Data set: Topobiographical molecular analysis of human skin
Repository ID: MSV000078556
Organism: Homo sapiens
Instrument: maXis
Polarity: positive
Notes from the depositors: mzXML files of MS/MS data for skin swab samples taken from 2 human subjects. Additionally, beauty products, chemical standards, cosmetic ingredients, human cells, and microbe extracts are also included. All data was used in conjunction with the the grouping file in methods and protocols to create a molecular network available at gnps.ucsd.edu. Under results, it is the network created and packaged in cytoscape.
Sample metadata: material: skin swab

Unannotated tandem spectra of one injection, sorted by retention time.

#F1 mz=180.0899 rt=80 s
dominant, above 70% of base peak: 143.1029, 171.0835, 178.0942 | major, 30-70%: 97.9690, 106.0368, 107.0389, 113.9655, 119.0475, 125.0947, 129.0250, 139.0380, 141.9556, 165.0874, 174.0626, 176.9282, 180.0875 | minor, 10-30%: 120.0467, 123.0415, 135.0397, 135.0582, 137.0246, 137.0572, 144.1094, 146.0397, 151.0286, 156.0591, 159.9662, 163.0629, 163.9297, 166.9986, 171.0280, 173.0464, 178.0512

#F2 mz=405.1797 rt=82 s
dominant, above 70% of base peak: 245.0682 | major, 30-70%: 263.0785 | minor, 10-30%: 199.0648, 217.0694, 227.0567, 249.0603, 251.0451, 264.0852, 359.1728 | trace, below 10%: 129.0205, 148.8643, 151.0384, 155.0363, 155.9845, 181.0508, 197.0443, 213.1017, 244.8768, 246.0684, 252.0500, 257.0897, 265.0744, 270.0063, 281.0546, 281.0913, 299.9229, 326.1020, 328.1760, 341.1689, 342.1656, 348.1060, 360.1790, 361.1684, 403.2590

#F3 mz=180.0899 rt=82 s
dominant, above 70% of base peak: 171.0844, 180.0861 | major, 30-70%: 108.0471, 141.9571, 143.1046, 144.1144, 165.0890, 178.0948 | minor, 10-30%: 97.0992, 97.9695, 103.0574, 106.0326, 115.0085, 118.0474, 119.0887, 122.0533, 123.0349, 124.0470, 125.0952, 129.0205, 129.0408, 133.0624, 137.0626, 145.1186, 149.0597, 155.0696, 159.0286, 159.9702, 161.0093, 161.0508, 162.0742, 162.9918

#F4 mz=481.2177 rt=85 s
dominant, above 70% of base peak: 183.0979 | major, 30-70%: 321.1070 | minor, 10-30%: 184.1006, 229.1224, 323.1119 | trace, below 10%: 136.0860, 181.0963, 201.1766, 203.0647, 251.0993, 252.1036, 253.1021, 269.9965, 281.1812, 287.0187, 288.0841, 319.0312, 323.0851, 346.8940, 365.1266, 365.7432, 366.1455, 367.0828, 404.2457, 415.7467, 420.6826, 425.1720, 464.3319, 464.5333

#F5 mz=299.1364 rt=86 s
dominant, above 70% of base peak: 177.0892 | major, 30-70%: 105.0317, 183.0960 | minor, 10-30%: 123.0437, 163.0730, 178.0917, 243.0283, 257.2426, 275.2612 | trace, below 10%: 106.0313, 107.0327, 121.0253, 129.0002, 134.9311, 143.0543, 165.1590, 170.0725, 171.0852, 175.1108, 178.9969, 184.1085, 187.1690, 196.1495, 198.1258, 199.0111, 200.0080, 201.0948, 204.9360, 219.1959, 239.2290, 247.0726, 258.2474, 283.1718, 297.1365, 297.2330, 299.1331

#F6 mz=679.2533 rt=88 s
dominant, above 70% of base peak: 337.1022, 365.1341 | minor, 10-30%: 338.1041, 366.1363 | trace, below 10%: 105.0285, 146.9710, 197.0164, 262.1196, 332.1498, 339.1083, 340.1067, 361.1494, 367.1780, 377.2967, 451.0279, 483.3297, 519.1649, 522.0954, 546.7612, 567.4929, 591.1694, 638.4964

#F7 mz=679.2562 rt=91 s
dominant, above 70% of base peak: 365.1342 | major, 30-70%: 337.1038 | minor, 10-30%: 338.1088, 366.1365, 383.0872 | trace, below 10%: 123.0415, 137.0036, 171.0280, 180.0838, 199.0644, 283.0981, 303.0886, 323.2353, 339.0992, 363.1054, 365.0629, 367.1819, 369.0051, 384.0908, 384.1942, 427.0722, 432.0912, 436.0884, 459.0007, 503.1052, 511.1192, 536.5217, 593.1590, 604.6647, 663.2271

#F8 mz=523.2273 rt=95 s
dominant, above 70% of base peak: 365.1334 | minor, 10-30%: 225.1088, 337.1071, 366.1363, 521.2357 | trace, below 10%: 150.9920, 175.0293, 179.0954, 223.0897, 243.9412, 250.9087, 265.0149, 321.1161, 338.0996, 339.9382, 367.1316, 367.2416, 372.1167, 394.0458, 399.0659, 442.0291, 442.9827, 445.0732, 498.4851, 507.4994, 520.7245

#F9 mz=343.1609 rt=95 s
dominant, above 70% of base peak: 163.0736 | major, 30-70%: 105.0322 | minor, 10-30%: 164.0766 | trace, below 10%: 106.0369, 117.0000, 141.0898, 149.9871, 181.0402, 181.0829, 183.0967, 184.1000, 199.0701, 228.0073, 229.1194, 233.0757, 255.0598, 268.0432, 283.2621, 295.0912, 323.1674, 327.0749, 341.1560, 341.2737

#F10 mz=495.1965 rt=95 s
dominant, above 70% of base peak: 337.1017 | minor, 10-30%: 183.1167, 338.1061 | trace, below 10%: 105.0346, 127.0028, 155.1068, 181.0563, 205.0955, 241.0712, 283.0112, 303.0298, 318.0377, 321.1082, 343.0280, 480.1661

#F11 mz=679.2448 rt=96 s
dominant, above 70% of base peak: 337.1018, 365.1332 | major, 30-70%: 366.1370 | trace, below 10%: 105.0326, 149.0633, 160.9902, 211.0547, 218.0847, 335.1750, 338.1075, 347.1904, 367.1433, 383.0911, 462.0514, 549.6008, 561.5269, 591.5660

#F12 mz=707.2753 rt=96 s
dominant, above 70% of base peak: 365.1321 | minor, 10-30%: 259.0835, 366.1374 | trace, below 10%: 169.0138, 182.0930, 196.0131, 240.0721, 243.0973, 248.0886, 321.1191, 322.1104, 333.0454, 339.2164, 348.9968, 349.9818, 353.0869, 361.2364, 367.1433, 383.0961, 411.1263, 413.2494, 445.0605, 466.0472, 503.0428, 525.7041, 602.5498, 703.2592

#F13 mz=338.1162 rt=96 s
dominant, above 70% of base peak: 181.0825 | major, 30-70%: 321.1074 | minor, 10-30%: 93.0690, 129.0973, 137.0944, 177.0975, 182.0846, 182.1172, 190.0249, 192.0997, 209.1499, 227.0746, 236.0444, 248.0824, 249.0635, 271.0953, 274.0757, 275.1894, 277.1354, 292.0832, 328.6624

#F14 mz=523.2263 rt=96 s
dominant, above 70% of base peak: 365.1348 | minor, 10-30%: 337.1042, 366.1348 | trace, below 10%: 174.0181, 225.0658, 225.1044, 243.0229, 250.9118, 289.9160, 311.0527, 317.0351, 321.9676, 331.0528, 334.7892, 356.0931, 364.1064, 365.1921, 367.1487, 368.1121, 414.1957, 516.4957, 520.3842

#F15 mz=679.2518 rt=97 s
dominant, above 70% of base peak: 365.1344 | major, 30-70%: 337.1035, 338.1067, 366.1371 | minor, 10-30%: 383.0923 | trace, below 10%: 105.0335, 122.0643, 177.0921, 225.0031, 229.0652, 233.1151, 238.0187, 264.9825, 300.1054, 317.2085, 321.1115, 331.9903, 339.0406, 367.1419, 367.2504, 383.0027, 597.0135

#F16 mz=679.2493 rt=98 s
dominant, above 70% of base peak: 365.1351 | major, 30-70%: 337.1038 | minor, 10-30%: 338.1046, 366.1357, 383.0872 | trace, below 10%: 100.9670, 105.0366, 143.1090, 152.9822, 215.0157, 227.1105, 249.0415, 307.0995, 312.9947, 317.1342, 329.0121, 339.1122, 344.1482, 367.1385, 395.1871, 415.0660, 430.8976, 431.0504, 451.0912, 466.9446, 481.6964, 525.6311, 560.4108, 569.5549, 578.0320, 637.3063, 659.2752, 659.5458

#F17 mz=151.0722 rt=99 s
dominant, above 70% of base peak: 149.0579 | minor, 10-30%: 105.0319, 151.0708 | trace, below 10%: 95.0104, 98.9811, 106.0395, 107.0841, 108.0347, 111.0078, 111.0874, 121.0297, 121.9698, 123.0783, 126.0419, 128.0175, 131.9996, 133.0647, 135.0004, 139.0474, 143.1066, 149.0182, 149.0962

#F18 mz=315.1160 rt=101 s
dominant, above 70% of base peak: 149.0580, 177.0887 | major, 30-70%: 105.0326 | minor, 10-30%: 313.1610 | trace, below 10%: 97.9651, 106.0333, 114.9957, 116.0449, 123.0483, 137.0501, 140.1020, 141.1133, 150.0596, 154.0488, 178.0965, 253.0831, 254.0930, 263.1828, 276.0144, 291.8928, 292.0491, 294.1083

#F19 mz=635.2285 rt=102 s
dominant, above 70% of base peak: 337.1021 | minor, 10-30%: 211.0027, 338.1062, 365.1332, 530.8860 | trace, below 10%: 163.0730, 189.0805, 271.0592, 278.8624, 297.1645, 303.9684, 336.1147, 355.1333, 366.1540, 383.0416, 591.1501

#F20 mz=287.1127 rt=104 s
dominant, above 70% of base peak: 287.1125 | minor, 10-30%: 125.0743, 186.9922, 223.0956, 262.9185, 285.2814 | trace, below 10%: 105.0326, 119.0844, 127.1126, 129.0860, 131.0996, 131.9867, 144.0413, 149.0560, 149.0924, 161.0835, 163.0699, 171.0476, 173.1521, 182.0552, 183.1677, 184.0706, 190.0852, 200.0796, 208.0873, 223.0213, 230.8893, 232.0115, 244.1049, 246.8688, 249.0619, 253.0199, 253.0832, 265.0181, 285.0685

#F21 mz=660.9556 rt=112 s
dominant, above 70% of base peak: 365.1338 | minor, 10-30%: 366.1387 | trace, below 10%: 160.0784, 186.0799, 198.1063, 212.1074, 243.0994, 246.0449, 255.0920, 259.0452, 269.9117, 301.2121, 323.1103, 333.0128, 337.1019, 338.1006, 345.1079, 348.1667, 364.6909, 367.1385, 371.0207, 418.9312, 422.1889, 451.1801, 455.9987, 488.1059, 501.0740, 524.8203, 572.0347, 580.5971, 637.5274, 646.5397, 648.5381, 654.9384, 658.0764, 660.9486

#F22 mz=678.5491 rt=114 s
dominant, above 70% of base peak: 365.1349 | major, 30-70%: 337.1028 | minor, 10-30%: 366.1368 | trace, below 10%: 105.0306, 110.0688, 123.0437, 129.0702, 197.1085, 199.1767, 207.0848, 235.0010, 239.1273, 245.0293, 249.0961, 300.1262, 304.1522, 334.1821, 338.1081, 345.0968, 356.1007, 367.1409, 373.1501, 375.9734, 383.0962, 411.1868, 413.1242, 430.0604, 475.0912, 486.7364, 527.1822, 530.2496, 542.2428, 566.2575, 610.1970, 673.2595, 676.9694

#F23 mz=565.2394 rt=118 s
dominant, above 70% of base peak: 365.1336 | minor, 10-30%: 251.1236, 366.1355 | trace, below 10%: 139.0826, 141.1063, 159.0963, 185.0074, 199.0532, 222.1967, 223.0919, 225.1060, 239.0012, 245.0354, 253.1781, 257.0299, 257.1255, 265.1515, 279.0982, 285.0182, 310.0436, 321.1583, 327.0533, 337.1011, 367.1359, 386.1217, 441.0807, 442.1670, 464.2740, 465.0734, 484.2130, 489.1429, 490.0799, 542.2519, 555.7469, 557.9943, 563.2618

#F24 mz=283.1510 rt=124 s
dominant, above 70% of base peak: 283.1484 | minor, 10-30%: 169.0447 | trace, below 10%: 105.0312, 109.0633, 116.0717, 118.0021, 121.1019, 123.0812, 126.0322, 127.1126, 127.9455, 128.0040, 128.0558, 131.1019, 132.1009, 133.1013, 139.0427, 141.0496, 148.9711, 151.0335, 163.0704, 181.0530, 183.0951, 191.0732, 194.0611, 196.0436, 212.0002, 245.0417, 246.0791, 247.2395, 249.1764, 250.1062, 265.1377, 267.0448, 281.1365, 281.1641

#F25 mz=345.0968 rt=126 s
dominant, above 70% of base peak: 163.0742 | major, 30-70%: 105.0323 | minor, 10-30%: 123.0423, 164.0763, 193.0497 | trace, below 10%: 95.0472, 106.0361, 112.0450, 120.0649, 120.9969, 129.0702, 132.1169, 135.0397, 136.0813, 147.0417, 163.0373, 165.0165, 165.0567, 166.0548, 168.0845, 171.1004, 175.1108, 214.1158, 215.0682, 217.1140, 221.1252, 238.1169, 275.0640, 285.0775, 287.0996, 299.0988, 311.2140, 317.1024, 326.0904, 327.0800, 343.1474

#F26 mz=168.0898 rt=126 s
dominant, above 70% of base peak: 149.1158, 168.0887 | minor, 10-30%: 117.0886 | trace, below 10%: 91.0527, 93.0287, 94.0343, 96.9582, 105.0305, 109.0268, 111.0791, 112.0440, 112.9919, 114.9616, 119.0866, 120.0758, 121.0512, 125.0610, 126.0293, 131.1033, 132.0607, 132.1061, 133.1082, 135.0027, 139.0699, 141.0537, 141.0898, 148.0758, 148.1109, 149.0245, 150.1189, 151.0724, 151.0995, 152.0394, 156.1062, 159.0637, 159.0812

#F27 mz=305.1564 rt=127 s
dominant, above 70% of base peak: 137.0586, 305.1547 | minor, 10-30%: 122.0340 | trace, below 10%: 94.0401, 95.0395, 113.0575, 117.0688, 119.0453, 123.0374, 138.0626, 149.0593, 151.0750, 152.0394, 153.0635, 159.0812, 169.0603, 170.0688, 193.1261, 197.0595, 200.0615, 200.1430, 205.0698, 209.0521, 212.0929, 232.0671, 239.0996, 241.0763, 243.0880, 254.0836, 263.0765, 273.1122, 280.0722, 283.0881, 285.0986, 301.1534, 303.1405

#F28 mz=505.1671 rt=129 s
dominant, above 70% of base peak: 505.1642 | minor, 10-30%: 137.0576, 203.0527, 347.1424 | trace, below 10%: 149.0600, 152.0565, 173.0255, 183.1220, 184.0757, 201.1202, 204.0547, 232.1084, 243.0291, 246.0948, 281.1346, 285.0618, 288.6817, 301.0982, 304.1417, 309.0397, 321.1199, 336.1475, 345.6510, 349.1714, 359.1761, 360.0093, 363.1320, 365.0782, 373.1721, 386.0554, 387.0365, 401.2374, 428.2646, 461.1501, 502.2806, 503.2569

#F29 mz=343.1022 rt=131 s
dominant, above 70% of base peak: 163.0744 | major, 30-70%: 105.0336 | minor, 10-30%: 164.0771 | trace, below 10%: 95.0085, 106.0337, 110.0297, 115.0501, 116.0706, 126.0300, 137.0918, 139.0357, 141.1063, 155.0275, 155.0675, 162.9410, 162.9994, 171.0956, 176.9758, 179.1006, 181.0475, 185.0778, 201.1254, 217.0935, 226.9668, 228.1244, 233.0757, 237.0719, 238.0432, 249.0258, 250.1723, 251.1607, 271.0786, 297.1302, 341.1378, 341.1804, 343.1000

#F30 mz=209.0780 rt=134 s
dominant, above 70% of base peak: 209.0772 | minor, 10-30%: 149.0571 | trace, below 10%: 99.0405, 105.0305, 115.0575, 123.0789, 125.9818, 136.0511, 147.1216, 151.1116, 153.0608, 153.0879, 157.0690, 162.0767, 165.0133, 165.0888, 166.0486, 168.0664, 172.9862, 177.0842, 178.0589, 182.0447, 183.0654, 190.0933, 191.0677, 191.0869, 192.1021, 193.0819, 194.0573, 207.0989

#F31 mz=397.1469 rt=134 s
dominant, above 70% of base peak: 209.0762 | minor, 10-30%: 167.0702, 210.0853, 211.0827, 221.0778 | trace, below 10%: 106.0362, 109.0994, 129.0984, 130.0568, 149.0580, 156.0515, 166.0825, 169.0849, 177.0892, 185.0155, 185.0808, 191.0677, 201.1117, 205.0640, 211.1239, 212.0928, 220.0945, 224.0795, 243.0662, 258.7251, 268.0714, 321.1012, 327.0819, 333.1380, 339.2272, 345.1265, 346.1389, 350.2085, 352.1086, 395.1490, 397.1435

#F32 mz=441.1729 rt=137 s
dominant, above 70% of base peak: 441.1679 | trace, below 10%: 95.0492, 123.0393, 132.0803, 136.0767, 137.0269, 178.9915, 181.0455, 185.0371, 189.0504, 203.1837, 211.0720, 217.0407, 218.0758, 218.9665, 221.0808, 226.1019, 254.0772, 255.0098, 257.1063, 267.1186, 268.0896, 269.0890, 272.1044, 279.0815, 301.0705, 301.1430, 328.1471, 329.0517, 340.1433, 371.1928, 397.6928, 399.1730, 425.0490, 437.2267, 439.2514

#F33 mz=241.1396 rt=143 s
dominant, above 70% of base peak: 241.1399 | minor, 10-30%: 123.0775, 163.1136, 207.1341, 212.1335, 239.1250 | trace, below 10%: 99.0812, 103.0534, 105.0345, 109.0648, 113.0617, 115.0533, 120.0845, 122.0336, 142.9521, 143.1043, 147.0844, 147.1133, 149.0939, 157.0516, 159.0838, 163.0742, 164.0731, 167.1050, 168.0536, 175.1082, 181.0857, 195.0540, 201.0188, 201.0385, 202.7787, 205.1199, 206.1179, 215.0682, 223.8803, 225.1045

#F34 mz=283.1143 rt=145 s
dominant, above 70% of base peak: 283.1134 | major, 30-70%: 281.1324 | minor, 10-30%: 107.0841, 209.1154, 221.1164, 265.1404, 268.0783, 281.0999 | trace, below 10%: 94.0748, 95.0842, 98.9713, 101.0569, 107.0454, 116.0835, 121.0669, 129.1086, 130.0886, 133.0268, 141.1583, 146.9927, 149.0609, 163.0730, 167.0345, 176.0328, 183.1005, 201.0018, 202.0630, 210.0681, 219.1106, 229.1104, 230.1347, 237.1790, 243.0570, 249.1392, 259.0643, 267.0741

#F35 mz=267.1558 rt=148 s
dominant, above 70% of base peak: 267.1541 | major, 30-70%: 193.0824, 249.1108, 265.1404 | minor, 10-30%: 129.0661, 159.1176, 175.0742, 187.1088, 194.0881, 250.1142 | trace, below 10%: 111.0425, 116.0600, 117.0667, 119.0910, 122.0841, 125.0944, 133.0662, 135.0795, 135.1160, 137.0596, 143.0840, 145.0990, 158.0709, 171.0957, 192.0695, 195.0888, 197.0165, 205.0834, 207.0935, 208.1018, 209.1145, 213.1192, 223.0393, 231.1058, 248.1371, 251.1167

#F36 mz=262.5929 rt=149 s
dominant, above 70% of base peak: 251.0846 | minor, 10-30%: 91.0527, 105.0367, 110.9744, 121.0642, 123.0438, 145.0468, 146.0735, 147.1206, 155.1093, 156.0939, 158.0712, 161.0963, 163.0934, 175.1082, 177.0103, 179.0688, 180.0225, 193.0868, 197.0439, 203.0535, 211.1080, 212.0670, 217.1216, 226.1529, 229.1226, 233.0722, 243.1223, 243.1643, 244.0997, 244.1521, 245.1632, 247.1306, 260.0866, 260.1632, 261.0394

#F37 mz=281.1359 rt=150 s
dominant, above 70% of base peak: 281.1332 | minor, 10-30%: 247.1375, 263.1184, 265.1377 | trace, below 10%: 122.1016, 123.0084, 127.1081, 149.0244, 165.0874, 167.0114, 171.0774, 177.0842, 181.1017, 191.0073, 193.0543, 195.0456, 197.0052, 201.1315, 203.0279, 203.1345, 204.1228, 206.0675, 210.0767, 212.0668, 216.1015, 222.0634, 223.1283, 229.1555, 231.1341, 236.0498, 238.1414, 247.0906, 251.0849, 261.1774, 263.1926, 265.1087

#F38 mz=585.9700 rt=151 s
dominant, above 70% of base peak: 585.9693 | minor, 10-30%: 110.0684, 125.0943, 129.0978, 221.0710, 283.1481, 329.1335, 365.1297, 391.1733, 403.1831, 584.2075 | trace, below 10%: 133.0601, 161.0659, 189.0833, 209.1470, 259.1007, 297.1576, 301.0995, 324.1482, 337.1053, 338.1078, 346.0947, 355.6768, 359.1686, 366.1350, 373.6792, 419.1279, 435.7274, 472.4556, 496.9435, 503.3372, 507.1849, 579.6679, 580.2089, 583.3163, 584.1089

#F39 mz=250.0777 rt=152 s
dominant, above 70% of base peak: 173.1301 | major, 30-70%: 107.0451, 111.0812, 119.0128, 120.0802, 125.0610, 125.0944, 133.0509, 149.0973, 175.0398, 186.0934, 189.0368, 193.0626, 201.0075, 205.0522, 206.0276, 206.0761, 206.1223, 207.0963, 207.1335, 220.1051, 222.0160, 227.9833, 231.0193, 232.0993, 234.1058, 235.0558, 237.0168, 238.0341, 239.0720, 241.0743, 241.1113, 242.8804 | minor, 10-30%: 217.1376

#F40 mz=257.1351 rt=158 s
dominant, above 70% of base peak: 257.1345 | minor, 10-30%: 127.0723, 255.1210 | trace, below 10%: 99.0464, 108.9936, 114.0596, 117.0000, 123.0814, 125.0565, 130.0478, 131.1019, 141.0874, 150.0602, 151.1484, 159.0820, 161.1290, 163.0717, 163.1238, 170.9812, 175.0187, 179.0847, 179.1033, 181.0830, 193.1151, 205.1183, 209.0866, 213.0727, 221.1252, 222.1557, 223.1359, 224.1035, 233.0635, 234.1088, 241.1013, 251.0819, 255.1559
